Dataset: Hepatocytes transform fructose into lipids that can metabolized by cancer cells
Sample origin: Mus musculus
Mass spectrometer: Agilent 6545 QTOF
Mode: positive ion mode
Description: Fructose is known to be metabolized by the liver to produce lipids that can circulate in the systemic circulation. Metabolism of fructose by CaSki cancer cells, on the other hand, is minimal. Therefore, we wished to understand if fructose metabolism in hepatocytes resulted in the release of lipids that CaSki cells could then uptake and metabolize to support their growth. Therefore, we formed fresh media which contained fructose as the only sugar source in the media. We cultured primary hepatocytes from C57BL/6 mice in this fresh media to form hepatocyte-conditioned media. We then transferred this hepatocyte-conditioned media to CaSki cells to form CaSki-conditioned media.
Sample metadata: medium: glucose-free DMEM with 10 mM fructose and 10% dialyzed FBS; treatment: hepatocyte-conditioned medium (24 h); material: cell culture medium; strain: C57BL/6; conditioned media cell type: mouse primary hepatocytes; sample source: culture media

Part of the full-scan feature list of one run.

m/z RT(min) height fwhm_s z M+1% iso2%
257.1 1.62 7.1e2 9 - - -
181.2 1.64 6.4e2 11 - - -
296.2 1.65 6.7e2 6 - - -
159.1 1.67 6.4e2 7 - - -
192.1 1.69 5.3e3 8 1 16 -
309.2 1.69 2.0e3 6 - - -
278.2 1.69 1.1e3 7 - - -
220.1 1.69 9.4e2 4 - - -
334.3 1.69 9.6e2 5 - - -
331.2 1.71 2.1e3 5 1 17 -
266.2 1.73 1.4e3 5 - - -
198.2 1.73 7.6e2 6 - - -
226.2 1.74 3.2e3 5 1 18 -
451.2 1.75 6.6e2 8 - - -
184.2 1.78 9.3e2 6 - - -
367.3 1.78 1.9e3 6 - - -
171.1 1.78 1.2e3 5 - - -
384.3 1.79 2.1e3 7 1 20 -
583.4 1.80 1.7e3 6 1 42 -
583.9 1.81 1.2e3 8 - - -
278.2 1.81 1.1e3 7 - - -
228.2 1.85 1.4e3 8 - - -
792.8 1.85 7.0e2 51 - - -
250.2 1.87 1.2e3 4 - - -
713.4 1.88 9.4e2 5 - - -
200.2 1.88 8.2e2 3 - - -
351.2 1.88 6.1e2 4 - - -
460.3 1.88 2.8e3 2 - - -
442.3 1.90 3.5e3 6 1 24 -
490.3 1.91 8.5e2 8 - - -
387.2 1.92 7.1e5 3 1 23 3
425.1 1.92 1.6e4 6 1 22 9
433.2 1.92 9.9e2 9 - - -
163.1 1.92 6.9e2 6 - - -
431.2 1.93 2.5e4 8 - - -
409.2 1.93 2.3e4 7 1 23 4
460.3 1.93 4.6e3 4 1 30 -
811.3 1.93 1.5e3 5 1 46 27
446.3 1.93 1.4e3 8 - - -
159.1 1.93 8.1e2 5 - - -
488.3 1.93 1.5e4 7 1 27 -
281.1 1.93 1.1e4 6 1 3 -
249.1 1.93 3.1e3 6 - - -
795.3 1.93 3.0e3 5 1 52 14
263.1 1.93 1.8e3 7 1 15 -
518.3 1.93 7.4e2 8 - - -
388.2 1.94 1.7e5 4 1 11 1
404.2 1.94 1.2e5 6 1 19 3
474.3 1.94 1.0e5 7 1 23 4
267.1 1.94 7.8e4 6 1 13 2
790.4 1.94 1.2e4 5 1 41 13
185.1 1.94 6.5e2 5 - - -
369.2 1.95 8.8e3 6 1 25 6
282.1 1.95 1.8e3 7 - - -
503.3 1.95 1.7e3 7 1 35 -
505.3 1.95 7.7e2 7 1 49 -
203.1 1.95 7.0e2 7 - - -
432.2 1.96 5.7e3 8 - - -
265.1 1.96 1.7e3 7 - - -
456.3 1.99 6.3e2 6 - - -
309.1 2.01 7.1e2 4 - - -
748.8 2.02 1.2e3 26 - - -
500.4 2.03 2.3e3 7 1 33 -
426.3 2.03 1.4e3 6 1 29 -
253.2 2.06 6.5e2 5 - - -
274.3 2.09 1.4e3 6 - - -
572.9 2.11 1.8e3 495 - - -
748.8 2.13 1.4e3 69 - - -
700.4 2.15 6.3e2 7 - - -
558.4 2.18 1.5e3 7 1 28 -
244.3 2.18 1.2e3 6 - - -
172.2 2.19 4.0e3 5 1 13 -
484.3 2.20 1.0e3 8 1 27 -
343.3 2.26 8.8e2 6 - - -
498.8 2.27 6.9e2 5 - - -
272.3 2.31 7.7e2 6 - - -
226.3 2.32 2.5e3 7 1 17 -
267.1 2.34 1.6e3 7 1 19 -
542.4 2.38 6.2e2 8 - - -
320.3 2.39 2.6e3 8 1 24 -
474.3 2.41 2.9e3 7 1 26 -
313.2 2.41 7.1e2 7 - - -
456.3 2.41 7.1e2 7 - - -
488.3 2.42 2.1e3 7 1 27 -
616.5 2.42 9.6e2 11 1 40 -
387.2 2.42 4.5e3 7 1 19 -
237.1 2.42 2.3e3 7 1 23 -
379.2 2.44 6.5e2 7 - - -
924.8 2.47 1.1e3 73 - - -
1298.7 2.49 6.7e2 162 - - -
297.2 2.50 6.0e2 13 - - -
487.4 2.51 7.3e2 10 1 37 -
1122.7 2.52 7.7e2 234 - - -
304.3 2.53 1.5e3 9 - - -
305.3 2.53 6.0e2 6 - - -
186.2 2.55 7.0e2 6 - - -
177.0 2.59 9.0e3 308 - - -
231.2 2.59 6.5e2 5 - - -
230.2 2.64 1.4e3 10 - - -
288.3 2.68 1.9e3 7 1 21 -
159.0 2.69 3.7e3 272 - - -
726.8 2.69 1.4e3 161 - - -
219.2 2.71 1.5e3 2 - - -
470.3 2.71 1.1e3 8 - - -
369.2 2.73 1.7e3 7 - - -
374.9 2.75 2.2e3 219 - - -
456.3 2.75 1.3e3 8 - - -
280.2 2.76 4.6e3 6 1 22 -
219.2 2.76 3.6e3 5 1 17 -
327.1 2.76 1.8e3 7 1 21 -
323.1 2.76 6.1e2 6 - - -
550.9 2.78 2.1e3 147 - - -
199.0 2.80 4.7e3 505 - - -
449.1 2.86 8.1e2 9 - - -
522.2 2.86 7.0e2 8 - - -
295.2 2.93 6.0e2 29 - - -
609.4 2.94 6.1e2 10 - - -
515.4 2.96 8.5e2 8 - - -
487.4 2.99 8.1e2 13 1 37 -
501.4 3.00 1.4e3 12 1 40 -
543.3 3.05 6.1e2 13 - - -
515.4 3.05 7.5e2 8 1 47 -
264.2 3.07 1.1e3 5 - - -
245.2 3.07 8.2e2 6 - - -
298.3 3.07 7.6e2 10 - - -
521.3 3.07 6.1e2 9 - - -
334.2 3.08 8.0e2 6 - - -
537.4 3.10 7.8e2 7 - - -
924.8 3.17 1.1e3 4 - - -
748.8 3.21 1.1e3 5 - - -
848.5 3.24 6.6e2 13 - - -
892.5 3.24 6.6e2 12 - - -
902.8 3.27 6.3e2 134 - - -
1100.8 3.29 7.9e2 157 - - -
286.3 3.30 1.4e3 9 - - -
528.9 3.30 8.2e2 141 - - -
284.3 3.36 8.6e2 8 - - -
804.5 3.36 7.4e2 16 - - -
760.5 3.37 7.1e2 15 - - -
716.4 3.42 7.0e2 11 1 54 -
352.9 3.44 3.3e3 199 - - -
704.5 3.46 8.8e2 10 1 46 -
748.8 3.47 1.4e3 68 - - -
1276.7 3.47 6.1e2 118 - - -
660.5 3.52 1.1e3 10 - - -
296.3 3.53 7.0e2 9 - - -
314.3 3.55 2.4e3 9 - - -
515.4 3.58 1.5e3 19 1 31 -
253.2 3.58 6.9e2 12 - - -
315.3 3.58 6.9e2 8 - - -
616.5 3.59 1.2e3 10 1 45 -
568.3 3.61 1.2e3 7 1 35 -
268.3 3.63 1.8e3 9 - - -
286.3 3.64 1.1e3 10 - - -
572.4 3.66 1.7e3 9 1 35 -
332.3 3.67 1.3e3 11 1 28 -
501.4 3.67 9.9e2 17 - - -
529.4 3.72 6.6e2 3 - - -
528.4 3.74 2.3e3 9 1 31 -
258.3 3.77 6.1e2 23 - - -
484.4 3.83 3.0e3 8 1 27 -
544.3 3.83 1.4e3 8 1 35 -
655.3 3.84 6.0e2 10 - - -
423.3 3.89 6.1e2 8 - - -
440.4 3.90 3.3e3 8 - - -
441.4 3.93 8.1e2 9 - - -
520.3 3.97 1.4e3 8 - - -
379.3 4.00 1.0e3 7 - - -
396.3 4.01 2.8e3 9 1 29 -
371.2 4.05 1.5e3 8 1 27 -
924.8 4.05 9.7e2 131 - - -
352.3 4.07 1.1e3 8 1 27 -
335.3 4.09 1.7e3 7 1 23 -
291.3 4.15 1.1e3 7 - - -
232.2 4.26 1.0e3 5 - - -
810.6 4.27 7.1e2 12 - - -
369.1 4.32 9.8e2 8 - - -
394.3 4.38 5.9e2 9 - - -
326.4 4.39 7.4e2 10 - - -
766.5 4.40 8.4e2 11 1 44 -
529.4 4.41 7.7e2 13 - - -
372.3 4.41 1.4e3 8 - - -
330.3 4.42 7.0e2 10 - - -
354.3 4.42 6.5e2 8 - - -
722.5 4.45 1.2e3 10 1 41 -
496.3 4.45 1.1e3 7 1 36 -
284.3 4.47 6.7e2 10 - - -
678.5 4.51 1.7e3 8 - - -
577.3 4.54 6.0e3 9 1 21 -
249.1 4.54 1.6e3 9 - - -
533.3 4.54 6.6e2 10 - - -
644.5 4.54 6.3e2 14 - - -
369.2 4.55 1.4e3 9 1 34 -
576.3 4.56 1.7e4 9 - - -
489.2 4.56 1.2e4 9 1 31 6
590.3 4.56 3.4e3 9 1 41 11
506.3 4.56 3.2e3 8 1 40 -
600.5 4.56 1.0e3 13 1 30 -
562.3 4.57 6.9e2 10 - - -
283.3 4.60 7.2e2 20 - - -
